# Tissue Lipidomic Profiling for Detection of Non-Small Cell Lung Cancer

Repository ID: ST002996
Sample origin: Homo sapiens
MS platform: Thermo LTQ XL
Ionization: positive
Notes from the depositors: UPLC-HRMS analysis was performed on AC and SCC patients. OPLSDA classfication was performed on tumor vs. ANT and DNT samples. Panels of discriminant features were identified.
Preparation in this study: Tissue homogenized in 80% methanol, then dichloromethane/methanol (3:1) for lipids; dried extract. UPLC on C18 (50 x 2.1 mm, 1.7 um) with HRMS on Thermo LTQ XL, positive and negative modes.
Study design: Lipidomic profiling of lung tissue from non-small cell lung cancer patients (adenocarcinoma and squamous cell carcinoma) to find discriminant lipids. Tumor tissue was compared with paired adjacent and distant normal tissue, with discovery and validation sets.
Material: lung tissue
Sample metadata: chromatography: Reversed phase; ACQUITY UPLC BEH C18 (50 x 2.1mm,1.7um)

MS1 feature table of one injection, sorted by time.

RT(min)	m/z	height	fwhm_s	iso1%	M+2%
14.73	757.648	1.0e6	36	-	-
14.73	743.615	7.8e5	8	-	-
14.73	978.786	7.0e5	14	55	-
14.75	1009.799	2.7e6	16	-	-
14.75	422.303	1.4e6	34	-	-
14.75	718.537	1.1e6	12	44	-
14.75	667.678	7.8e5	12	-	-
14.75	1054.180	7.3e5	9	-	-
14.75	805.707	5.7e5	5	-	-
14.77	790.691	7.1e6	13	53	-
14.77	769.631	2.1e6	8	47	-
14.77	785.606	7.9e5	8	-	-
14.77	806.724	5.3e5	9	-	-
14.79	795.647	1.4e6	10	43	-
14.79	721.578	1.2e6	36	-	-
14.79	1020.796	9.2e5	14	78	-
14.79	1013.772	7.6e5	14	-	-
14.79	723.531	6.8e5	34	-	-
14.79	784.526	6.6e5	31	-	-
14.79	712.527	6.4e5	9	-	-
14.79	1058.819	5.2e5	22	-	-
14.79	446.371	4.4e5	10	-	-
14.81	660.665	5.0e6	9	53	14
14.81	700.657	2.7e6	9	50	-
14.81	892.792	1.5e6	45	-	-
14.81	736.729	1.2e6	8	63	-
14.81	110.086	7.0e5	8	-	-
14.81	744.555	5.1e5	30	-	-
14.81	857.728	4.8e5	12	-	-
14.81	110.198	4.6e5	6	-	-
14.83	1016.803	3.4e6	15	73	-
14.83	866.722	2.0e6	20	63	-
14.83	821.662	1.8e6	12	53	47
14.83	780.554	8.6e5	10	55	-
14.83	685.435	6.3e5	27	-	-
14.85	205.068	2.1e6	27	-	-
14.85	918.807	1.3e6	52	-	-
14.85	837.636	6.7e5	8	69	-
14.85	104.529	5.4e5	6	-	-
14.85	266.173	5.3e5	33	-	-
14.85	155.107	4.5e5	24	-	-
14.87	840.708	1.3e6	20	-	-
14.87	864.762	1.0e6	42	-	-
14.87	923.707	8.5e5	14	63	-
14.87	726.660	5.2e5	20	-	-
14.87	800.749	4.8e5	8	-	-
14.89	597.487	1.4e6	22	43	-
14.89	969.769	1.3e6	8	-	-
14.89	740.712	7.2e5	13	-	-
14.89	146.165	5.8e5	20	-	-
14.89	756.553	5.7e5	8	-	-
14.89	802.558	4.4e5	6	-	-
14.91	966.787	7.8e6	8	62	13
14.91	102.128	3.2e6	94	-	-
14.91	847.677	2.1e6	12	58	-
14.91	931.811	8.9e5	14	-	-
14.91	1061.828	7.8e5	17	46	-
14.91	994.784	7.2e5	14	-	-
14.91	764.573	5.5e5	23	-	-
14.91	708.512	4.9e5	34	-	-
14.93	921.743	6.4e6	8	74	-
14.93	901.646	3.3e6	7	69	29
14.93	907.727	1.2e6	7	65	-
14.93	121.124	1.1e6	47	-	-
14.93	535.378	7.5e5	6	-	-
14.93	603.440	7.5e5	7	-	-
14.93	1060.830	6.6e5	15	-	-
14.93	399.253	6.0e5	8	-	-
14.93	671.503	5.9e5	5	-	-
14.95	197.081	5.5e6	7	11	-
14.95	915.683	5.3e6	7	57	29
14.95	935.779	3.0e6	10	-	-
14.95	936.798	2.7e6	12	66	22
14.95	873.693	2.6e6	12	55	20
14.95	993.805	1.9e6	19	-	-
14.95	722.528	1.4e6	49	-	-
14.95	467.316	7.3e5	8	-	-
14.95	713.551	6.6e5	7	-	-
14.95	753.679	5.3e5	20	-	-
14.95	219.174	4.8e5	34	-	-
14.95	441.300	4.7e5	6	-	-
14.97	1034.814	4.9e6	9	63	35
14.97	994.329	1.7e6	9	99	91
14.97	680.691	1.5e6	15	49	-
14.97	889.667	1.1e6	12	55	-
14.97	1004.804	1.1e6	14	71	-
14.97	995.784	5.8e5	14	-	-
14.97	939.682	4.5e5	10	-	-
14.99	998.802	3.3e6	17	67	-
14.99	1128.316	2.7e6	7	106	102
14.99	381.079	1.7e6	41	-	-
14.99	909.771	1.5e6	29	-	-
14.99	949.725	1.1e6	7	82	-
14.99	958.781	8.3e5	8	79	-
14.99	732.722	6.6e5	20	68	-
14.99	965.700	6.4e5	5	-	-
14.99	388.254	4.5e5	9	-	-
14.99	735.571	4.4e5	22	-	-
14.99	899.765	4.4e5	15	-	-
15.01	944.769	6.9e6	17	64	-
15.01	802.763	5.7e5	22	-	-
15.01	1043.818	5.2e5	29	-	-
15.01	144.175	4.8e5	38	-	-
15.03	1010.813	4.0e6	9	66	33
15.03	623.503	2.6e6	21	54	-
15.03	968.766	1.7e6	7	-	-
15.03	908.771	1.6e6	12	70	-
15.03	724.717	1.4e6	22	58	-
15.03	752.675	1.0e6	23	-	-
15.03	1032.821	8.6e5	7	71	-
15.03	764.557	6.6e5	6	-	-
15.03	942.810	5.5e5	7	-	-
15.03	1059.838	5.1e5	7	-	-
15.03	155.107	4.9e5	31	-	-
15.05	918.753	5.4e6	20	66	-
15.05	954.789	1.2e6	10	63	-
15.05	804.708	1.2e6	15	73	-
15.05	694.613	9.9e5	13	-	-
15.05	692.691	6.9e5	14	56	-
15.05	1042.817	4.6e5	23	-	-
15.05	980.805	4.5e5	7	-	-
15.05	771.716	4.4e5	13	-	-
15.06	778.691	1.8e6	19	42	-
15.06	831.727	1.2e6	17	-	-
15.06	714.543	5.7e5	7	-	-
15.08	856.740	2.7e6	13	62	-
15.08	337.273	1.6e6	47	-	-
15.08	617.513	1.2e6	20	47	-
15.08	1037.828	9.2e5	21	-	-
15.08	771.647	8.1e5	8	-	-
15.08	165.091	5.0e5	27	-	-
15.10	740.676	6.7e6	7	56	14
15.10	602.512	1.4e6	9	-	-
15.10	906.753	8.7e5	9	-	-
15.10	713.644	7.5e5	14	49	-
15.10	1044.833	7.4e5	14	95	69
15.10	769.702	7.1e5	8	-	-
15.12	970.783	3.1e6	15	88	-
15.12	797.662	2.3e6	8	48	-
15.12	996.798	1.6e6	11	76	-
15.12	883.760	1.2e6	29	-	-
15.12	102.306	7.4e5	9	-	-
15.12	694.707	7.0e5	12	-	-
15.12	144.138	6.0e5	80	-	-
15.14	1018.819	3.8e6	13	60	-
15.14	823.677	2.6e6	9	57	-
15.14	813.635	8.1e5	8	70	-
15.14	521.456	5.0e5	13	-	-
15.16	625.519	5.0e6	21	39	-
15.16	839.652	1.5e6	7	46	-
15.16	866.778	8.2e5	18	-	-
15.16	776.748	7.3e5	20	59	-
15.16	794.562	6.6e5	80	-	-
15.16	1022.808	5.6e5	24	93	-
15.18	849.693	6.8e6	8	62	19
15.18	968.803	5.5e6	9	59	-
15.18	865.665	3.0e6	8	71	20
15.18	893.797	9.1e5	14	-	-
15.18	738.732	8.2e5	16	53	-
15.18	919.812	8.2e5	38	63	-
15.18	319.284	5.1e5	15	-	-
15.18	217.107	4.4e5	37	-	-
15.20	706.707	8.7e5	14	-	-
15.20	942.784	8.2e5	8	-	-
15.20	888.795	5.9e5	5	-	-
15.20	758.568	5.8e5	24	-	-
15.20	263.237	4.7e5	16	-	-
15.20	270.243	4.4e5	14	-	-
15.22	917.698	8.2e6	10	56	22
15.22	938.815	8.1e6	15	-	-
15.22	994.821	1.6e6	9	70	-
15.22	1069.349	1.5e6	8	84	50
15.22	224.189	5.0e5	7	-	-
15.22	229.199	4.9e5	31	-	-
15.24	937.796	6.3e6	16	-	-
15.24	910.785	4.3e6	17	-	-
15.24	1068.348	1.1e6	9	-	-
15.24	100.190	5.8e5	15	-	-
15.26	911.783	5.7e6	16	-	-
15.26	974.803	5.2e6	17	69	-
15.26	891.683	4.1e6	15	69	-
15.26	925.725	2.7e6	12	67	-
15.26	700.626	1.9e6	20	61	-
15.26	941.698	1.6e6	10	78	-
15.26	879.743	1.1e6	8	-	-
15.26	1050.834	7.8e5	15	-	-
15.26	853.728	7.6e5	13	-	-
15.26	1062.843	5.4e5	13	89	-
15.26	968.717	5.3e5	7	-	-
15.28	972.797	3.2e6	23	66	-
15.28	754.691	1.9e6	15	52	-
15.28	1024.817	1.9e6	9	61	-
15.28	102.306	1.6e6	8	-	-
15.28	961.798	1.5e6	13	-	-
15.28	445.367	1.3e6	75	-	-
15.28	102.418	1.0e6	7	-	-
15.28	987.810	7.0e5	10	-	-
15.28	401.341	6.3e5	15	-	-
15.28	105.197	5.8e5	6	-	-
15.28	338.277	4.8e5	23	-	-
